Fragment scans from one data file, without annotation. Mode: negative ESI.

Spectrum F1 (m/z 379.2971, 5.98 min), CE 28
57.0337 16
95.0493 3
115.0867 20
157.0975 11
207.1750 6
209.1290 9
245.1908 6
359.2697 7
360.2746 7
379.2967 100

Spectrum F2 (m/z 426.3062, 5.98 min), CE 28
57.0338 8
115.0867 11
157.0974 9
209.1289 8
210.1326 7
360.2740 22
361.2774 9
379.2966 100
380.3002 22

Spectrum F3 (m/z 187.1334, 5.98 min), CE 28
59.0129 100
99.9249 10
99.9482 8
100.9525 9
115.9197 8
141.8672 8
187.1332 24

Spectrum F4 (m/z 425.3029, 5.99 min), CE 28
57.0337 8
115.0868 11
157.0973 10
209.1294 11
245.1907 4
359.2704 18
360.2740 13
379.2968 100
380.3001 24

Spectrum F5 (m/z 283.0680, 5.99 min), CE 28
80.9642 100
283.0678 7

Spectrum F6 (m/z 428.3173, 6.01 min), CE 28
428.3171 100

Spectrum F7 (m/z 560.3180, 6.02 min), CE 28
61.9874 9
516.3292 8
560.3174 100

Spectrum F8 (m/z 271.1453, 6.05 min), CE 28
256.1209 6
269.1211 6
271.1452 100

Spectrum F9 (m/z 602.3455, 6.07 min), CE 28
61.9875 100

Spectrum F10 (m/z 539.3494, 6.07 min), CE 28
61.9874 19
138.0549 7
150.0552 18
167.0818 38
388.2854 15
539.3499 100

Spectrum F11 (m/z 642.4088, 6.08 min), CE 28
129.1025 4
224.0926 9
241.1556 13
242.1872 4
259.1448 6
349.1767 8
353.2551 4
354.2396 11
371.2670 7
387.2620 3
596.4031 100
597.4062 33
598.4086 4

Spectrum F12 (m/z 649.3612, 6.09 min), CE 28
243.1501 89
244.1534 14
376.2397 44
388.2401 19
406.2503 18
420.2293 42
462.2399 18
513.3243 42
524.2772 36
575.3240 18
605.4093 13
617.3347 100
618.3386 35
649.3613 19

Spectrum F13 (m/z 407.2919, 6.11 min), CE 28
81.0449 8
111.0554 37
295.2275 13
407.2917 100

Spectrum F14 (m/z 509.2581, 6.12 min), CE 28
87.0441 3
96.9592 9
205.1227 3
507.3254 4
509.2577 100

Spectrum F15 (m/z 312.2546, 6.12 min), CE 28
170.1175 4
312.2544 100

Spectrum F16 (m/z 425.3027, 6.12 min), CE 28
157.0974 41
361.2858 100

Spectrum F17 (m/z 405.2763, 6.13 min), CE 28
81.0449 20
111.0555 83
293.2120 10
295.2277 24
405.2761 100

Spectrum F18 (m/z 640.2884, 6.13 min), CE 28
61.9874 20
377.1506 28
462.2399 100
463.2431 27

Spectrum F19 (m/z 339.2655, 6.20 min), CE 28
303.2440 67
321.2545 100
339.2651 48

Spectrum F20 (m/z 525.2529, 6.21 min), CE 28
96.9591 31
523.3112 28
525.2502 100

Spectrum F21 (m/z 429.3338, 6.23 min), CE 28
384.3275 100
385.3307 23

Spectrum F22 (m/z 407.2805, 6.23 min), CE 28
96.9591 3
115.0867 1
143.0817 1
299.2592 1
343.2635 1
361.2966 6
362.2995 1
363.2906 2
407.2810 100

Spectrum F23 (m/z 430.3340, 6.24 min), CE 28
384.3276 14
430.3328 100

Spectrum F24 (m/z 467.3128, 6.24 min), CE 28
71.0129 16
73.0286 21
89.0235 14
96.9592 16
97.0650 18
115.0755 100
129.1025 32
133.0862 22
157.0975 29
333.2434 98
334.2471 22
420.2845 19
421.3080 91
422.3108 22

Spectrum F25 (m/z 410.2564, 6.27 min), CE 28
392.2454 22
393.2485 6
410.2562 100

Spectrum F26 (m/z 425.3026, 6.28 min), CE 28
130.0866 26
157.0974 20
247.2062 18
361.2862 100
362.2892 22

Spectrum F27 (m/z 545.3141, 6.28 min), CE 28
120.0810 37
243.1501 100
244.1536 15
245.1658 91
246.1693 14
376.2393 61
377.2437 13
501.3240 92
502.3276 36

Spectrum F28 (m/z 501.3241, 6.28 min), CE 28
120.0810 23
243.1502 92
244.1534 13
245.1658 100
246.1692 17
376.2397 18
377.2424 5
501.3241 59

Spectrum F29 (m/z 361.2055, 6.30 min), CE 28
79.9560 1
96.9592 100
98.9550 4
295.2282 3
297.2436 3
359.1898 12
361.2059 54

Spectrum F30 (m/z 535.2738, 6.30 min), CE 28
96.9591 8
505.2993 9
506.3015 3
535.2690 100

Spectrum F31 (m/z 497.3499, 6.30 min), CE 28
96.9592 100
451.3427 78
452.3454 26
497.3528 96

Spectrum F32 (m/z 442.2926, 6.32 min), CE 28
61.9874 100
440.3147 6

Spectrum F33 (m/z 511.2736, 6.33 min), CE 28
96.9592 14
161.0965 3
467.3389 2
509.2554 3
509.2828 3
511.2699 100

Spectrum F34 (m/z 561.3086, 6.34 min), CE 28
243.1499 100
244.1535 15
362.2252 10
499.3062 11
517.3185 31
518.3203 11
561.3082 12

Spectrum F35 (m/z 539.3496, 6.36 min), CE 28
61.9874 16
150.0553 9
167.0818 46
370.2748 8
388.2856 22
390.3004 7
539.3494 100

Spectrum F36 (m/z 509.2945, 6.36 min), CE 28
96.9592 8
507.2787 4
509.2967 100

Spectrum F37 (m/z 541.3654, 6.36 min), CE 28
150.0553 9
167.0818 36
390.3012 15
539.3466 10
541.3645 100

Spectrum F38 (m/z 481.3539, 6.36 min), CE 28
481.3544 100

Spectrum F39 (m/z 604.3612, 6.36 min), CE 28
61.9874 100
541.3641 4
604.3600 8

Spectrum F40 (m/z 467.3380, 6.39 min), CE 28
71.0129 6
73.0285 8
89.0234 5
97.0649 7
115.0755 35
129.1024 10
133.0862 8
157.0975 9
333.2435 36
334.2471 8
420.2833 6
421.3080 28
422.3109 7
467.3385 100

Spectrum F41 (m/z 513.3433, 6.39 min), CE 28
56.9211 11
96.9591 19
108.0445 21
115.0756 9
333.2440 11
467.3381 49
468.3411 12
511.2702 100

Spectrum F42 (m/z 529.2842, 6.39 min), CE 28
61.9874 3
79.9563 2
96.9592 57
98.9550 2
411.1850 2
413.2008 14
414.2041 3
527.2537 16
529.2827 100

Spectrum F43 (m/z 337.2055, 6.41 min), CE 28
96.9591 24
335.1903 2
337.2055 100

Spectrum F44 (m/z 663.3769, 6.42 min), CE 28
243.1500 96
244.1532 12
245.1657 12
287.1402 10
388.2396 26
389.2449 10
513.3237 64
514.3267 19
557.3141 13
589.3406 14
599.3237 13
631.3506 100
632.3537 38
663.3770 18

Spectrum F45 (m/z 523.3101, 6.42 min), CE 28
96.9591 7
521.2945 17
523.3109 100

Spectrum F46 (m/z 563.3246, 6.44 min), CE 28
273.1602 15
291.1717 23
563.3238 100

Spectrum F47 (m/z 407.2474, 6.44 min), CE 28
79.9564 2
80.9642 2
96.9591 36
98.9550 2
111.0554 3
129.1025 6
405.1906 3
405.3152 4
407.2474 100

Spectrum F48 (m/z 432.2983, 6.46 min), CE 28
134.0463 100
171.1018 29
260.1880 30
290.1626 11
432.2978 55

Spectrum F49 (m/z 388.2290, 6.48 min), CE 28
388.2285 100

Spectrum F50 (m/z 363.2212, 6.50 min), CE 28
96.9591 97
98.9549 3
297.2446 2
361.2054 25
363.2213 100

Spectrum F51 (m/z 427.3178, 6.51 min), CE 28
130.0864 100

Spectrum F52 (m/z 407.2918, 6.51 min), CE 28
81.0448 5
111.0554 24
249.1598 2
295.2276 9
407.2916 100

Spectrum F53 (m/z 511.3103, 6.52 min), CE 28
96.9591 17
388.2869 3
509.2589 14
509.2934 11
511.3069 100

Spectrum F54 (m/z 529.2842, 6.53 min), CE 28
96.9591 33
413.2007 13
414.2046 3
527.3462 12
529.2830 100

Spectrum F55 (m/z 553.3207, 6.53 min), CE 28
79.9566 3
96.9591 19
507.3700 3
523.3102 11
524.3134 3
551.3061 9
553.3214 100

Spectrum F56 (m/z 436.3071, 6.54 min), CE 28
417.2755 33
436.3070 100

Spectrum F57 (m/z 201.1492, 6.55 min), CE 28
59.0129 100
201.1488 30

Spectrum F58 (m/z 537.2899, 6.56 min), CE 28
96.9592 100
506.3039 19
535.3143 98

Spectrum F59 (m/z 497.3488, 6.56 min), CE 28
96.9591 100
451.3434 66
452.3462 19
497.3515 47

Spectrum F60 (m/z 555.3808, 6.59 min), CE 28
138.0552 9
179.0820 14
374.3065 9
537.3696 17
555.3805 100

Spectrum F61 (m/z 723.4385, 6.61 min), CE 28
121.0286 27
723.4380 100

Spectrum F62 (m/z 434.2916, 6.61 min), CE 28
417.2749 24
434.2915 100

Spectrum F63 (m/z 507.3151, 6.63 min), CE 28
56.3668 2
56.3700 4
56.5859 3
96.9592 16
507.3178 100

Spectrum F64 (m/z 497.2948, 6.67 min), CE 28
96.9591 28
115.0755 4
451.3431 17
452.3471 4
495.2791 10
497.2942 100

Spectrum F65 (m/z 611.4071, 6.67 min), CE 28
565.4010 100
566.4043 38

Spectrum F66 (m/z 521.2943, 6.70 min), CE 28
57.9200 2
57.9232 5
58.0347 1
96.9592 5
521.2952 100

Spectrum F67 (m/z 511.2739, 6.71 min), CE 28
96.9591 30
509.2560 16
509.3032 46
511.2738 100

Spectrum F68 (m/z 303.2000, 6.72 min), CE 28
197.1538 4
239.2014 100
240.2048 16
288.1762 6
303.1998 99

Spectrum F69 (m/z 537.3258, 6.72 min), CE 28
96.9590 4
535.3115 3
537.3279 100

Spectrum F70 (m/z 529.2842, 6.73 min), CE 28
96.9591 33
413.2003 13
414.2035 3
527.3387 12
529.2835 100

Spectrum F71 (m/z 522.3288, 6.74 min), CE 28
253.2174 100

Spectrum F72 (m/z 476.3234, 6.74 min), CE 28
253.2172 100
356.2812 40
386.2909 27

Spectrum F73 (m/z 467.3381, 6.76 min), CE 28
96.9590 36
129.1025 64
285.1822 52
402.2839 44
405.3125 63
423.3233 87
467.3406 100

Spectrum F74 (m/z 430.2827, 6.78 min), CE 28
134.0464 100
413.2555 10
430.2820 33

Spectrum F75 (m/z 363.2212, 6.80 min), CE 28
79.9562 1
80.9642 1
96.9591 42
297.2433 8
298.2464 3
361.2042 1
361.2420 3
363.2211 100

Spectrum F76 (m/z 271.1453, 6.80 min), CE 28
271.1452 100
271.1888 16

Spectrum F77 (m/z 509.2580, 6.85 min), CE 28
96.9591 11
507.3201 21
509.2537 100

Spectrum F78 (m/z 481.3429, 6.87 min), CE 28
61.9874 5
374.3065 59
375.3100 15
418.2968 19
419.2991 5
481.3441 100

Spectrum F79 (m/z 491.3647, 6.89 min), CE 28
54.5975 4
491.3645 100

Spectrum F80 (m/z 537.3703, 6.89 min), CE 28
491.3641 100
492.3671 28

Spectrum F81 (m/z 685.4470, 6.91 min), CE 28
96.9591 8
265.1480 100
266.1512 12
267.1432 2

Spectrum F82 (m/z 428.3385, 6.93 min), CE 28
130.0865 100
297.2426 11
428.3387 18

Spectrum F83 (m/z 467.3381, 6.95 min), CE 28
96.9592 5
152.9951 9
241.2171 100
403.2960 6
423.3245 6
467.3379 10

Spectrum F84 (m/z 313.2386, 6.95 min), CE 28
311.1688 22
313.2384 100

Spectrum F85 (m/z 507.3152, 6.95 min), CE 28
56.3668 2
56.3699 5
56.4814 1
56.5858 1
96.9591 7
507.3160 100

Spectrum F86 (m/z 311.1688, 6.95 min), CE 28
311.1686 100

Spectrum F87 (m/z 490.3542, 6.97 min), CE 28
375.2905 53
376.2939 13
490.3541 100

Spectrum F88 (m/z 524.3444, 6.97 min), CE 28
255.2327 100
358.2964 28
388.3070 59

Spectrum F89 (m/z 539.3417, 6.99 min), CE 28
59.9252 2
59.9287 4
60.0401 1
79.9564 5
96.9592 13
537.3257 15
539.3434 100

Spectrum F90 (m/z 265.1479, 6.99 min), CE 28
96.9591 32
265.1479 100

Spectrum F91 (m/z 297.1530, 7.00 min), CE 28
183.0113 5
203.1798 1
237.1681 5
281.1580 6
297.1530 100
